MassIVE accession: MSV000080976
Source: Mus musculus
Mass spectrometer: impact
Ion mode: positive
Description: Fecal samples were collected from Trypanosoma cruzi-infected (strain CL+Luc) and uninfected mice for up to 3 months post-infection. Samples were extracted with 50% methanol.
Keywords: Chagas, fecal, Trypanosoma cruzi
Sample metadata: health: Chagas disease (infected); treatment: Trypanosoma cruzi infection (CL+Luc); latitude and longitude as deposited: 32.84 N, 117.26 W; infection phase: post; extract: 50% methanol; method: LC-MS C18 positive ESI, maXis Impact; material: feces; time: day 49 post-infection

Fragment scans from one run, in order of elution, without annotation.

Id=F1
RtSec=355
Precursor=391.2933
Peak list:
[133.1055,13]
[145.1051,61]
[147.1210,19]
[149.1370,23]
[159.1215,17]
[199.1523,26]
[201.1676,19]
[213.1674,19]
[215.1833,21]
[227.1830,12]
[309.2609,100]
[310.2636,20]
[337.2548,23]
[355.2660,52]

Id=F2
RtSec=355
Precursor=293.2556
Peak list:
[67.0606,27]
[79.0593,21]
[81.0755,96]
[91.0596,19]
[93.0759,24]
[95.0907,100]
[107.0903,27]
[109.1063,51]
[121.1065,26]
[123.1214,31]
[131.0886,24]
[133.1066,23]
[135.1218,32]
[149.1360,23]

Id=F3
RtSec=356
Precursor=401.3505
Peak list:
[95.0906,49]
[107.0898,40]
[109.1059,52]
[121.1060,55]
[133.1055,52]
[135.1214,76]
[147.1206,72]
[149.1367,52]
[161.1369,66]
[187.1522,39]
[201.1681,49]
[215.1820,49]
[365.3246,40]
[383.3323,100]

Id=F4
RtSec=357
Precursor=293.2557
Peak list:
[67.0602,29]
[79.0596,16]
[81.0750,83]
[93.0747,19]
[95.0906,100]
[105.0746,13]
[107.0900,18]
[109.1063,37]
[121.1055,24]
[131.0908,16]
[135.1199,23]
[147.1205,13]
[149.1358,12]
[159.1208,15]

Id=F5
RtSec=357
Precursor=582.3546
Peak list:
[146.0642,100]
[147.0681,12]
[174.0585,60]
[175.0623,8]
[192.0691,68]
[193.0719,8]
[355.2660,6]

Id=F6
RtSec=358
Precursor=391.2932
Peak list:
[119.0903,35]
[133.1052,38]
[145.1054,85]
[147.1211,100]
[149.1369,31]
[159.1208,35]
[161.1366,38]
[199.1514,41]
[213.1673,41]
[215.1827,36]
[309.2603,92]
[325.2557,73]
[353.2502,31]
[355.2657,57]

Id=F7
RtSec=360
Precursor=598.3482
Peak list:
[146.0643,6]
[162.0591,100]
[163.0623,10]
[190.0535,58]
[191.0566,7]
[208.0640,96]
[209.0671,10]
[245.1571,4]
[355.2655,57]
[356.2683,16]

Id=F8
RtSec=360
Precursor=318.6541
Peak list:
[95.0895,10]
[147.1209,12]
[159.1210,9]
[202.0213,15]
[210.0459,9]
[220.0309,14]
[228.0562,10]
[238.0413,19]
[246.0096,13]
[256.0525,30]
[264.0203,41]
[282.0306,100]
[283.0370,9]
[300.0408,15]

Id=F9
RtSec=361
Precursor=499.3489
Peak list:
[119.0885,17]
[123.0498,17]
[133.1070,18]
[147.1212,19]
[159.0968,14]
[188.0737,20]
[353.2028,15]
[367.2165,40]
[368.2231,25]
[377.2058,21]
[385.2291,17]
[386.2370,19]
[479.3142,16]
[497.3265,100]

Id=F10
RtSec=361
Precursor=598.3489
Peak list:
[146.0642,50]
[147.0677,5]
[162.0591,100]
[163.0619,11]
[190.0534,68]
[191.0566,8]
[208.0639,95]
[209.0674,11]
[245.1562,6]
[337.2556,5]
[355.2654,78]
[356.2686,22]
[462.2691,4]

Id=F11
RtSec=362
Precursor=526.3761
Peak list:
[121.1056,11]
[135.1207,22]
[142.0307,100]
[147.1198,23]
[149.1367,19]
[159.1205,13]
[161.1368,28]
[175.1521,19]
[201.1651,14]
[255.2129,10]
[283.2448,11]
[367.3393,42]
[368.3437,18]
[385.3487,13]

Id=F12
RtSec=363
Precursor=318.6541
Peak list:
[145.1054,14]
[147.1194,10]
[159.1211,14]
[202.0222,16]
[210.0486,14]
[220.0337,21]
[238.0419,33]
[246.0103,21]
[254.0354,18]
[256.0533,27]
[264.0201,50]
[282.0313,100]
[283.0349,13]
[300.0438,19]

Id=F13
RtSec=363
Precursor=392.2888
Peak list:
[85.0343,100]
[91.0601,11]
[95.0903,13]
[109.1060,14]
[119.0901,13]
[121.1055,11]
[133.1050,14]
[144.1064,19]
[145.1075,17]
[161.1357,11]
[183.0675,11]
[309.2592,19]
[333.2100,20]
[355.2641,18]

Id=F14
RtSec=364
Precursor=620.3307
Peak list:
[208.0634,5]
[230.0458,100]
[231.0485,13]
[355.2659,5]
[393.9705,4]
[413.2667,27]
[414.2700,7]
[475.9920,5]
[477.9891,7]
[540.0077,17]
[558.0198,5]
[618.4394,5]

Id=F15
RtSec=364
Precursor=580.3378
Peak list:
[146.0643,100]
[147.0673,9]
[162.0588,6]
[174.0586,56]
[175.0624,5]
[192.0694,63]
[193.0717,6]
[208.0639,6]
[355.2652,18]

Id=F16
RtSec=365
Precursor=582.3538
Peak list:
[146.0642,100]
[147.0671,10]
[162.0592,6]
[174.0587,57]
[175.0623,6]
[192.0693,65]
[193.0724,7]
[208.0647,5]
[355.2647,11]

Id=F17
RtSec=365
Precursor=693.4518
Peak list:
[131.0744,5]
[621.4193,100]
[622.4222,35]
[623.4287,6]

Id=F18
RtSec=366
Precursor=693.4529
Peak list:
[621.4194,100]
[622.4225,37]
[623.4241,8]

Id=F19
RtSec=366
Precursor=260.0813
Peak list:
[130.0698,4]
[175.0492,6]
[200.0738,5]
[203.0436,21]
[204.0494,4]
[216.0514,17]
[228.0509,5]
[230.0310,13]
[245.0535,100]
[246.0565,11]
[260.0778,8]

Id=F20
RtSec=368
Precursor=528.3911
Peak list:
[142.0307,100]
[184.0798,32]
[185.0838,7]
[269.1673,15]
[270.1711,5]
[297.1626,4]

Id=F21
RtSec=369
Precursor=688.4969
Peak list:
[103.0803,15]
[117.0951,7]
[131.0743,100]
[132.0763,6]
[175.1384,7]
[189.1163,13]
[247.1571,6]
[621.4180,32]

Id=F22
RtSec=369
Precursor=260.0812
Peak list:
[93.0749,5]
[149.1005,7]
[159.0711,5]
[175.0468,7]
[193.0400,5]
[200.0697,7]
[203.0418,15]
[216.0520,11]
[228.0504,7]
[230.0311,9]
[245.0534,100]
[246.0551,18]
[247.0147,17]
[260.0781,11]

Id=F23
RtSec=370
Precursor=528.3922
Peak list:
[132.1066,7]
[142.0305,100]
[184.0787,25]
[269.1683,10]
[411.1967,12]
[412.2040,4]
[429.2093,17]
[430.2158,5]
[447.2191,9]
[511.3353,4]

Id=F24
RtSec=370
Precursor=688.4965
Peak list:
[103.0795,16]
[117.0957,10]
[131.0746,100]
[132.0764,10]
[175.1366,12]
[189.1163,12]
[233.1797,6]
[247.1579,6]
[301.1537,4]
[357.2799,13]
[621.4172,40]

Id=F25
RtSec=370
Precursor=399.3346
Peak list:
[109.1071,23]
[121.1056,32]
[133.1067,22]
[135.1217,26]
[147.1209,36]
[149.1368,29]
[161.1366,28]
[175.1529,26]
[215.1827,32]
[243.2124,22]
[247.1726,22]
[339.2696,26]
[357.2805,100]
[358.2863,40]

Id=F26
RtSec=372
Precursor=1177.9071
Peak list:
[339.2706,6]
[357.2814,100]
[358.2844,30]
[375.2917,23]
[376.2949,6]
[785.5936,19]
[786.5970,10]

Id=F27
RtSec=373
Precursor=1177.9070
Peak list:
[339.2707,5]
[357.2813,100]
[358.2845,25]
[375.2915,19]
[376.2952,5]
[785.5934,14]
[786.5967,7]

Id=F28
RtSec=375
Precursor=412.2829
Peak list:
[119.0905,14]
[121.1052,15]
[133.1071,15]
[135.1218,28]
[147.1209,23]
[149.1374,15]
[161.1376,20]
[215.1829,19]
[247.1731,16]
[261.1850,14]
[355.2641,18]
[357.2801,100]
[358.2823,21]
[397.3137,15]

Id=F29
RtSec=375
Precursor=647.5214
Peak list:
[95.0913,4]
[123.1207,6]
[135.1216,5]
[243.2152,6]
[261.2240,18]
[262.2269,4]
[279.2346,100]
[280.2377,21]
[297.2450,33]
[298.2468,8]
[357.2807,8]

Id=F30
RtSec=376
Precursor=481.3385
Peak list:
[149.1006,14]
[191.1077,8]
[306.2824,100]
[307.2838,30]
[308.2896,5]
[313.2136,7]
[341.2134,7]
[397.2737,24]
[398.2740,7]
[450.2570,5]
[479.2820,4]

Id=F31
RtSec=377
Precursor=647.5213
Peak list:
[95.0904,6]
[109.1060,7]
[243.2134,4]
[261.2242,20]
[279.2350,100]
[280.2374,20]
[297.2455,30]
[298.2488,6]

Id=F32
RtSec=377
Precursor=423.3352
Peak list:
[93.0758,5]
[121.1046,6]
[149.1003,100]
[149.1358,7]
[150.1033,10]
[189.1313,11]
[203.1472,7]

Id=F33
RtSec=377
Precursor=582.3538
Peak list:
[146.0642,100]
[147.0676,11]
[174.0588,66]
[175.0613,8]
[192.0691,97]
[193.0727,11]
[245.1564,5]
[355.2654,74]
[356.2685,18]

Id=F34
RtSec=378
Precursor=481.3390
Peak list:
[149.0997,36]
[161.1367,7]
[175.1157,7]
[184.0768,20]
[189.1306,11]
[191.1069,14]
[306.2821,100]
[307.2849,32]
[313.2159,14]
[341.2061,8]
[397.2705,50]
[398.2783,15]
[463.3193,11]
[479.2869,9]

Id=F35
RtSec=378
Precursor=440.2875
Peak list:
[121.1037,13]
[145.1064,15]
[147.1206,20]
[149.1006,53]
[157.1072,13]
[159.1217,23]
[161.1367,23]
[163.1147,12]
[175.1153,15]
[189.1304,27]
[268.2675,12]
[299.2599,100]
[300.2623,21]
[425.3452,14]

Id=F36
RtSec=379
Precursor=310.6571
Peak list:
[123.0480,23]
[145.1044,13]
[186.0264,12]
[202.0216,12]
[204.0363,16]
[220.0312,26]
[222.0473,23]
[230.0157,21]
[238.0419,27]
[240.0560,26]
[248.0260,55]
[266.0363,100]
[267.0392,10]
[284.0461,16]

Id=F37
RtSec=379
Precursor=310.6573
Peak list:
[123.0481,45]
[145.1053,9]
[186.0274,8]
[202.0209,13]
[204.0370,13]
[220.0304,16]
[222.0465,15]
[230.0149,20]
[238.0424,29]
[240.0573,17]
[248.0265,43]
[266.0364,100]
[267.0385,10]
[284.0470,10]

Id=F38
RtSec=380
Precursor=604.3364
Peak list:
[146.0647,6]
[174.0585,4]
[192.0701,10]
[214.0509,100]
[215.0539,14]
[355.2647,12]
[413.2679,39]
[414.2709,13]
[431.2771,4]

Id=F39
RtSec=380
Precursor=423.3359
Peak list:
[95.0896,6]
[107.0901,6]
[109.1054,5]
[121.1037,6]
[123.0483,22]
[137.0634,14]
[149.1000,100]
[149.1366,6]
[150.1048,9]
[163.0797,9]
[189.1304,11]
[201.1300,4]
[203.1466,7]
[389.3060,10]

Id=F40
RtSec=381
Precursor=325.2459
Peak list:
[107.0908,10]
[111.1215,7]
[153.0958,36]
[155.1110,15]
[167.1467,8]
[195.1414,31]
[196.1477,8]
[209.1579,10]
[223.1728,12]
[251.2387,13]
[279.2345,100]
[280.2372,16]
[307.2294,59]
[308.2352,10]

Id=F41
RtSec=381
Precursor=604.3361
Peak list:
[146.0641,6]
[174.0589,4]
[192.0689,6]
[214.0506,100]
[215.0543,12]
[355.2661,7]
[413.2675,35]
[414.2708,9]
[431.2773,4]

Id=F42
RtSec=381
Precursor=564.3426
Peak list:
[146.0643,100]
[147.0675,9]
[174.0589,53]
[175.0627,8]
[192.0694,54]
[193.0703,7]
[199.1547,5]
[213.1667,5]
[245.1573,6]
[355.2658,99]
[356.2673,23]
[357.2753,5]
[561.3433,11]
[562.3206,6]

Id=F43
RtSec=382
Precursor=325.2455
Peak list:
[93.0753,10]
[95.0910,11]
[121.1051,13]
[139.1157,9]
[153.0950,37]
[155.1116,20]
[195.1423,33]
[196.1463,11]
[209.1582,11]
[223.1743,9]
[279.2349,100]
[280.2397,13]
[307.2307,56]
[308.2334,9]

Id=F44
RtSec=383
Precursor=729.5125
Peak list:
[103.0808,16]
[117.0959,11]
[131.0748,100]
[132.0787,7]
[175.1371,7]
[189.1163,8]

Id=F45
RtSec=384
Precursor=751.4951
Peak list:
[131.0747,14]
[679.4611,100]
[680.4659,31]
[681.4661,9]
[711.9596,12]

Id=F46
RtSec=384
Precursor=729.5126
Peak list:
[103.0800,17]
[117.0961,11]
[131.0746,100]
[132.0784,11]
[175.1357,7]
[189.1159,9]

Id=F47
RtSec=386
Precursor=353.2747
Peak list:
[95.0919,64]
[107.0918,80]
[121.0330,55]
[133.1051,54]
[149.1355,41]
[179.0382,100]
[195.0732,39]
[197.0525,43]
[351.2515,40]

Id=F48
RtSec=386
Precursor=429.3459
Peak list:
[109.1053,19]
[133.1049,17]
[145.1051,30]
[147.1196,22]
[149.1365,16]
[159.1213,19]
[161.1355,18]
[173.1351,18]
[175.1143,21]
[213.1672,23]
[227.1836,15]
[255.2152,15]
[411.3284,100]
[412.3317,36]

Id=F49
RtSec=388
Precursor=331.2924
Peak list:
[81.0760,72]
[83.0911,52]
[95.0911,100]
[97.1057,61]
[107.0897,45]
[109.1058,90]
[121.1059,62]
[133.1057,58]
[135.1206,60]
[147.1215,38]
[149.1362,48]
[161.1370,51]
[163.1523,42]
[263.2398,55]

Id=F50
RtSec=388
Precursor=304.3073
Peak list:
[91.0595,87]
[212.2411,100]
[213.2446,11]
[254.2871,4]
[284.2983,6]
[304.3030,81]

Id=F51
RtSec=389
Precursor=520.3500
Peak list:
[86.1019,6]
[104.1118,22]
[125.0041,7]
[184.0771,100]
[185.0801,7]

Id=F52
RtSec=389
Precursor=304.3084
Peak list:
[91.0590,81]
[92.0625,7]
[212.2411,100]
[213.2439,14]

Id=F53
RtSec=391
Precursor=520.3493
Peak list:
[86.1015,5]
[104.1121,22]
[125.0041,7]
[184.0771,100]
[185.0797,6]
[502.3314,5]
[520.3428,20]

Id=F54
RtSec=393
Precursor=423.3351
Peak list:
[95.0917,8]
[107.0900,7]
[109.1049,8]
[121.1053,7]
[133.1041,7]
[147.1212,7]
[149.0997,100]
[149.1375,8]
[150.1026,13]
[151.0811,7]
[189.1304,27]
[201.1291,7]
[203.1467,8]
[421.2946,9]

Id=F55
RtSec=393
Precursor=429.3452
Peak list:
[105.0734,22]
[109.1050,23]
[133.1064,26]
[145.1057,48]
[147.1201,34]
[159.1195,24]
[161.1388,22]
[173.1013,22]
[213.1660,22]
[255.2124,33]
[353.2512,48]
[411.2914,56]
[411.3270,100]
[412.3336,42]

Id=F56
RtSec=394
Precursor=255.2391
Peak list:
[79.0603,7]
[81.0764,13]
[83.0901,7]
[95.0911,13]
[97.0705,10]
[105.0501,5]
[107.0916,8]
[109.0673,5]
[109.1055,7]
[121.1061,5]
[135.1221,8]
[137.0960,5]
[223.1697,5]
[253.2192,100]

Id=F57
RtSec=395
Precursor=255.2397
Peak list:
[79.0611,5]
[81.0762,6]
[93.0753,13]
[95.0905,9]
[97.0669,6]
[111.0471,6]
[111.0894,6]
[121.1064,7]
[127.0815,8]
[135.1224,9]
[149.1363,6]
[253.2190,100]

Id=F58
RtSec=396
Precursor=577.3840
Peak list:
[97.0698,9]
[109.0697,14]
[141.0223,57]
[159.0324,9]
[203.1473,10]
[217.1635,6]
[253.1987,8]
[257.1933,25]
[271.2092,16]
[365.3203,16]
[383.3323,100]
[384.3344,23]
[401.3443,32]
[402.3502,10]

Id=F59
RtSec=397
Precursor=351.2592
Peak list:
[81.0757,8]
[95.0893,8]
[121.0323,13]
[179.0394,8]
[197.0498,8]
[274.0946,8]
[307.1927,13]
[325.2081,24]
[326.2097,8]
[343.2154,13]
[349.1996,9]
[349.2376,100]

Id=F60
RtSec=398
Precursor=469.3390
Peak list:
[107.0912,12]
[121.1050,20]
[131.0752,37]
[147.1226,13]
[149.0998,100]
[150.1025,53]
[159.1174,11]
[175.1155,17]
[189.1312,36]
[190.1346,27]
[431.2646,13]
[466.3054,19]
[467.2798,45]
[467.7750,18]

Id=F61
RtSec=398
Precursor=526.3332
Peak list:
[103.0800,13]
[131.0752,54]
[133.0916,13]
[147.1211,10]
[151.0802,10]
[165.0941,33]
[230.1202,19]
[259.1445,11]
[267.1368,20]
[269.1702,11]
[490.3126,100]
[490.8162,64]
[491.3176,16]
[523.3600,12]

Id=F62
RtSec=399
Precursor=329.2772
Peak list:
[81.0753,54]
[93.0750,39]
[95.0906,100]
[107.0903,36]
[109.1058,70]
[121.1054,57]
[123.1207,31]
[135.1212,47]
[139.1159,27]
[147.1207,33]
[149.1372,26]
[161.1364,26]
[261.2241,42]
[279.2349,51]

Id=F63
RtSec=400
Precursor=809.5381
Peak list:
[131.0738,27]
[351.2536,18]
[483.3101,24]
[737.5033,100]
[738.5068,36]

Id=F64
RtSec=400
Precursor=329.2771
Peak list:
[81.0762,86]
[91.0596,23]
[93.0748,34]
[95.0903,100]
[107.0905,34]
[109.1062,65]
[119.0894,26]
[121.1057,68]
[123.1224,32]
[133.1056,25]
[135.1211,45]
[145.1054,22]
[261.2243,34]
[279.2348,50]

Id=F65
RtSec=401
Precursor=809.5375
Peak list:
[351.2539,18]
[483.3083,28]
[737.5022,100]
[738.5048,39]

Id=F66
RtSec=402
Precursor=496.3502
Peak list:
[86.1016,5]
[104.1117,22]
[125.0040,6]
[184.0771,100]
[185.0798,5]

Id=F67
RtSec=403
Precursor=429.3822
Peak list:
[106.0543,17]
[116.0391,13]
[121.1057,9]
[135.1200,9]
[145.0650,40]
[149.1003,100]
[161.1386,10]
[175.1159,11]
[189.1321,32]
[203.1460,9]
[251.2419,12]
[255.2158,9]
[280.2658,17]
[427.2851,34]

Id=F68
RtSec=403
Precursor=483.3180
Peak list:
[131.0886,4]
[145.1050,5]
[149.1007,7]
[159.1203,5]
[187.1486,4]
[189.1325,4]
[308.2975,9]
[333.2430,15]
[334.2429,5]
[480.2742,5]
[481.3290,100]
[483.3133,63]

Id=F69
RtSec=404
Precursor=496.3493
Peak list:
[104.1118,20]
[125.0036,7]
[184.0772,100]
[185.0800,7]
[313.2767,6]
[478.3307,4]

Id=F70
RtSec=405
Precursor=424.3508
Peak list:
[85.0329,4]
[121.1056,4]
[135.1211,5]
[149.1006,100]
[149.1342,6]
[150.1040,11]
[175.1167,9]
[187.1152,5]
[189.1316,33]
[201.1313,5]
[203.1458,8]
[257.1924,9]
[335.1919,13]
[353.2035,10]

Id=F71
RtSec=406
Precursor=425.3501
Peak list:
[95.0876,5]
[107.0889,5]
[109.1061,5]
[135.1212,5]
[149.1002,100]
[150.1040,12]
[151.0786,8]
[175.1153,9]
[189.1312,37]
[201.1287,8]
[203.1470,13]
[215.1477,5]
[257.1907,6]
[425.3455,5]

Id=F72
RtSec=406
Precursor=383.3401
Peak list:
[81.0759,28]
[105.0749,31]
[107.0901,37]
[121.1053,31]
[131.0902,30]
[133.1058,41]
[145.1055,100]
[147.1213,49]
[157.1050,95]
[159.1217,83]
[161.1359,29]
[173.1364,38]
[213.1665,31]
[365.3226,59]

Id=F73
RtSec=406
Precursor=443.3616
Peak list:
[121.1053,7]
[123.1217,7]
[135.1208,7]
[149.1005,100]
[150.1033,10]
[151.0794,12]
[161.1363,7]
[165.0935,9]
[175.1152,16]
[189.1312,59]
[190.1339,7]
[191.1111,8]
[203.1460,16]
[425.3460,7]

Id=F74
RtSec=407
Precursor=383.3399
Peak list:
[81.0756,39]
[95.0908,36]
[107.0904,43]
[109.1056,37]
[121.1055,38]
[131.0903,40]
[133.1057,65]
[145.1055,100]
[147.1212,75]
[149.1370,36]
[157.1048,96]
[159.1212,85]
[161.1365,37]
[365.3237,46]

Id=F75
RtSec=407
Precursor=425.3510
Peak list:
[121.1065,8]
[135.1210,5]
[145.1041,6]
[147.1211,5]
[149.1002,100]
[150.1030,12]
[159.1220,5]
[175.1142,12]
[189.1307,45]
[190.1356,6]
[201.1319,5]
[203.1463,13]
[309.2600,9]
[310.2632,6]

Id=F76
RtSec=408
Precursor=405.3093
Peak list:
[145.1052,52]
[147.1216,18]
[149.1367,18]
[159.1208,12]
[161.1353,13]
[199.1511,20]
[201.1669,16]
[213.1670,18]
[215.1826,23]
[309.2603,100]
[310.2636,24]
[337.2560,25]
[355.2659,49]
[369.2819,21]

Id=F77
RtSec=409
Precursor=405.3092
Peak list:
[107.0905,20]
[145.1052,58]
[149.1367,20]
[159.1211,21]
[161.1361,21]
[199.1516,23]
[201.1665,18]
[213.1669,19]
[215.1838,30]
[309.2600,100]
[310.2624,27]
[337.2564,30]
[355.2662,55]
[369.2800,25]

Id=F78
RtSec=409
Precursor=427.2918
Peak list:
[107.0906,5]
[121.1026,4]
[147.1224,5]
[149.1003,100]
[150.1050,10]
[151.0806,6]
[175.1153,15]
[189.1314,43]
[190.1318,5]
[191.1112,5]
[203.1467,13]
[337.2088,5]
[355.2160,6]

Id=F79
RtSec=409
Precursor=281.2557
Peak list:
[81.0756,84]
[83.0911,48]
[93.0750,38]
[95.0908,100]
[97.1060,42]
[105.0747,33]
[109.1059,61]
[119.0899,35]
[121.1053,32]
[133.1057,47]
[135.1208,42]
[147.1212,51]
[149.1376,36]
[161.1371,34]

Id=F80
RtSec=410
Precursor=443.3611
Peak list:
[121.1067,8]
[137.1369,8]
[147.1203,9]
[149.1006,100]
[150.1048,12]
[151.0807,10]
[159.1194,12]
[175.1162,16]
[189.1307,45]
[203.1457,18]
[227.1828,10]
[425.3424,17]
[426.3438,8]
[441.3004,16]

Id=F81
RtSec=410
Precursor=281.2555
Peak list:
[69.0759,30]
[81.0754,66]
[83.0910,45]
[93.0749,47]
[95.0906,100]
[97.1064,43]
[105.0749,35]
[107.0907,43]
[109.1059,70]
[119.0900,37]
[121.1055,42]
[133.1051,54]
[135.1212,35]
[147.1202,40]

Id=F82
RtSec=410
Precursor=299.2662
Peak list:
[81.0757,63]
[83.0910,42]
[93.0752,45]
[95.0907,100]
[97.1063,42]
[107.0902,44]
[109.1061,65]
[121.1056,52]
[123.1215,29]
[133.1056,50]
[135.1213,44]
[147.1215,44]
[149.1364,34]
[161.1363,31]

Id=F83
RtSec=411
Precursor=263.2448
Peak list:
[79.0598,28]
[81.0760,59]
[93.0748,44]
[95.0907,100]
[105.0743,28]
[107.0903,33]
[109.1062,53]
[119.0897,32]
[121.1053,37]
[133.1048,31]
[135.1219,27]
[147.1205,27]
[245.2298,32]
[263.2408,31]

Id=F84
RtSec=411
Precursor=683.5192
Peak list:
[337.2198,24]
[351.2577,23]
[353.1790,82]
[355.2196,23]
[384.2291,42]
[597.9457,61]
[680.4333,43]
[680.9402,31]
[681.4832,100]

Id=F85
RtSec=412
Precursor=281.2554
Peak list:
[81.0760,72]
[83.0914,67]
[91.0593,37]
[93.0753,42]
[95.0909,100]
[97.1063,43]
[107.0907,54]
[109.1053,59]
[119.0896,46]
[121.1055,65]
[123.1222,36]
[133.1055,57]
[135.1202,49]
[147.1218,38]

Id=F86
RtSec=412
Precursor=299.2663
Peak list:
[81.0755,77]
[83.0907,45]
[93.0750,40]
[95.0904,100]
[97.1063,55]
[105.0749,33]
[107.0904,39]
[109.1055,60]
[119.0904,37]
[121.1060,54]
[133.1049,50]
[135.1204,41]
[147.1211,38]
[161.1369,32]

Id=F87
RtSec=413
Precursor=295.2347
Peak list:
[79.0604,34]
[81.0751,40]
[91.0588,44]
[93.0746,91]
[95.0899,55]
[105.0735,43]
[107.0900,51]
[109.1047,60]
[133.1052,46]
[135.1210,49]
[151.1161,100]
[153.1321,37]
[161.1375,37]
[179.1469,87]

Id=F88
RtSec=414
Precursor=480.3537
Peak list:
[86.1011,12]
[98.9900,7]
[104.1122,67]
[124.0809,13]
[125.0047,52]
[131.0754,7]
[149.1003,10]
[165.0939,7]
[181.0290,31]
[184.0763,100]
[240.1027,23]
[293.2705,9]
[333.2413,9]
[356.1489,16]

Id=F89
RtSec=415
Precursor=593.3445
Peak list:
[180.1058,34]
[181.1082,4]
[301.1574,100]
[302.1605,18]
[303.1707,7]
[466.2346,6]

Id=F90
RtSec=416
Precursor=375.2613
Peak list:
[121.1077,4]
[123.0496,13]
[135.1206,5]
[149.0627,10]
[151.0799,100]
[152.0837,6]
[159.1201,5]
[163.0821,12]
[177.0961,9]
[191.1102,26]
[205.1280,10]
[337.2092,15]
[355.2148,6]
[357.2793,5]

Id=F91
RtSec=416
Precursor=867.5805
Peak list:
[131.0746,75]
[795.5443,100]
[796.5449,50]
